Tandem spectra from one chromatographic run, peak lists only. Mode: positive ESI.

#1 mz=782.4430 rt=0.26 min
strong (>30%): 256.8203 254.8236 432.6937 372.7374 430.6958 258.8172 314.7794 374.7339 490.6515
medium (5-30%): 198.8620 196.8648 548.6112 428.7003 488.6558

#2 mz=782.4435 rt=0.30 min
strong (>30%): 256.8207 254.8227 432.6927 430.6974 372.7362 258.8171 314.7782 198.8627 374.7343
medium (5-30%): 548.6098 488.6534 196.8647 434.6927 370.7408

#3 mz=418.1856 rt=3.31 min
strong (>30%): 418.1857 150.0546
medium (5-30%): 286.1050 304.1129 114.1035
weak (<5%): 164.0733 151.0624 137.0605 416.1602 268.1056

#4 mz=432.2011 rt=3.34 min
strong (>30%): 432.2026
medium (5-30%): 164.0710 318.1371 430.1831 385.2153 300.1235
weak (<5%): 179.0705 372.1417 165.0722 227.1539 359.1581

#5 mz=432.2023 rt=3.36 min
strong (>30%): 432.2026
medium (5-30%): 164.0706 318.1353 300.1271
weak (<5%): 319.1366 430.1924 280.1542 300.0999 114.1007 430.1090

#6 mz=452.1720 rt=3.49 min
strong (>30%): 452.1703
medium (5-30%): 304.1162 150.0558 131.0502 107.0492 103.0528
weak (<5%): 114.1019 286.1062 164.0694 305.1226 137.0597 149.0600 151.0603 104.0580

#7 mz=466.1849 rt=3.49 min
strong (>30%): 466.1893
medium (5-30%): 318.1329 164.0709 114.1017 107.0488
weak (<5%): 291.0642

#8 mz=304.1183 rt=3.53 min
strong (>30%): 230.0814 304.1183
medium (5-30%): 258.1118 228.1001 216.1035 231.0823 286.1042 276.1246 259.0851 172.0768 240.1021 152.0717
weak (<5%): 202.0884 137.0625

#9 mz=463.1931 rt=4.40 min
strong (>30%): 463.1943
medium (5-30%): 300.1346
weak (<5%): 330.1401

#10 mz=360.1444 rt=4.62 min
strong (>30%): 164.0710
medium (5-30%): 300.1228 270.0746 165.0737 268.0953 240.1022
weak (<5%): 120.0817 360.1480 286.1030 151.0642 137.0560

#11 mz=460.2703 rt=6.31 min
strong (>30%): 119.0845 135.0804
medium (5-30%): 107.0870 120.0867 281.1426 147.0660 129.0555 457.3230

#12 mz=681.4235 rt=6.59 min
strong (>30%): 681.4262
medium (5-30%): 679.4520

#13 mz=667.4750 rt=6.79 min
strong (>30%): 622.0281 667.4762
medium (5-30%): 623.0302 540.0181 353.2680

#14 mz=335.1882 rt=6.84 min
strong (>30%): 335.1905
medium (5-30%): 317.1773
weak (<5%): 165.0213

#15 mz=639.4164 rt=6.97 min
strong (>30%): 639.4170
weak (<5%): 369.1900 259.0829

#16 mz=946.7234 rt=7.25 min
strong (>30%): 409.3468 410.3504
medium (5-30%): 427.3572 437.3420 203.1796 207.1741 205.1586 189.1637 249.1846 455.3524 428.3613 438.3452 411.3547
weak (<5%): 391.3361

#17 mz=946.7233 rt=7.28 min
strong (>30%): 409.3480 205.1584
medium (5-30%): 437.3400 427.3568 410.3505 203.1792 189.1647 207.1749 455.3510 249.1848 438.3444 428.3581
weak (<5%): 456.3551 191.1799

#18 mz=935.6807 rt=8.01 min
strong (>30%): 935.6792
medium (5-30%): 933.6633
weak (<5%): 277.2179 842.6606 843.6633 260.2139 824.6569 512.4236

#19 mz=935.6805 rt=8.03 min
strong (>30%): 935.6819
weak (<5%): 933.6844

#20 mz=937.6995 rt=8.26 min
strong (>30%): 937.6962
medium (5-30%): 935.6849 934.6698 279.2298 277.2152 933.6766
weak (<5%): 867.6721 295.2333

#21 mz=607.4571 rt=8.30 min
strong (>30%): 607.4548
medium (5-30%): 605.4387

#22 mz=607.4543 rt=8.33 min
strong (>30%): 607.4553
medium (5-30%): 605.4409
weak (<5%): 279.2300 261.2214

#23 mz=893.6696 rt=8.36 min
strong (>30%): 893.6686
medium (5-30%): 891.6542
weak (<5%): 439.3526 249.1834 121.1014 203.1807 191.1764 440.3632 278.2170 189.1657 277.2149

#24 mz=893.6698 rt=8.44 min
strong (>30%): 893.6691
weak (<5%): 891.6503 277.2145

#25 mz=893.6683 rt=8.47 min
strong (>30%): 893.6674
medium (5-30%): 891.6567
weak (<5%): 277.2141

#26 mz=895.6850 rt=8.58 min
strong (>30%): 895.6851
weak (<5%): 893.6673 892.6639 611.4272 612.4326 891.6553 613.4298 277.2169

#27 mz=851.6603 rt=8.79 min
strong (>30%): 851.6582
weak (<5%): 849.6499

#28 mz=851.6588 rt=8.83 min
strong (>30%): 851.6551
weak (<5%): 849.6351 277.2166

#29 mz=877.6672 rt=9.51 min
strong (>30%): 877.6744
weak (<5%): 184.0775 874.6475 873.6387 875.6556 279.2289 539.4499

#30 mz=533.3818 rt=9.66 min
strong (>30%): 533.3821
medium (5-30%): 195.0972 339.2831

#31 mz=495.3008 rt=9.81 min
strong (>30%): 495.3015 494.5656
medium (5-30%): 495.5711

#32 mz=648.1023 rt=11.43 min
strong (>30%): 648.1041
medium (5-30%): 632.4201
weak (<5%): 525.3486

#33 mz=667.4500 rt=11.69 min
strong (>30%): 667.4520
medium (5-30%): 651.7762
weak (<5%): 423.2629 438.3009

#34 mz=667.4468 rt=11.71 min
strong (>30%): 667.7881 667.4499 667.1028 666.7701

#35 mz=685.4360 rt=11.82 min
strong (>30%): 685.4369
weak (<5%): 685.2565

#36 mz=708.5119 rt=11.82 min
strong (>30%): 551.3297 607.3915 663.4573 495.2686 608.3933 664.4549
medium (5-30%): 552.3337 496.2667 665.4639 439.2048 609.3983 705.4775 705.7876 553.3365

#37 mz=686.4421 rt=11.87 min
strong (>30%): 686.4453
weak (<5%): 533.3251 671.1118

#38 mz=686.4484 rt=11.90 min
strong (>30%): 686.4510
medium (5-30%): 671.1121 670.7833
weak (<5%): 475.2942

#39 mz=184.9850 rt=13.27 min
strong (>30%): 116.9713 113.9638 97.9687 131.9729
medium (5-30%): 118.9423 117.9787 118.9678 136.9526 126.9671 115.9795 141.9584 55.9381 56.9448 128.9381

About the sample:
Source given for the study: food fermentation metagenome
Acquired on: maXis
Study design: Untargeted LC-MS/MS metabolomics of a plate of fermented food samples (pickles, yogurt, tempeh, miso, bread, chocolate, salami and others) from the Global FoodOmics project. Samples are ethanol extracts with no designed treatment comparison; foods differ by type.
Preparation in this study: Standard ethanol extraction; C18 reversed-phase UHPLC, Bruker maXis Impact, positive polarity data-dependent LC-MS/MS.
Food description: black olives, pitted, extra large
Material: Olives_black
Extract: ethanol
Method: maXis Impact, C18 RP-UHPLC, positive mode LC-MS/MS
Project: GFOP - Food - Plate4 fermented
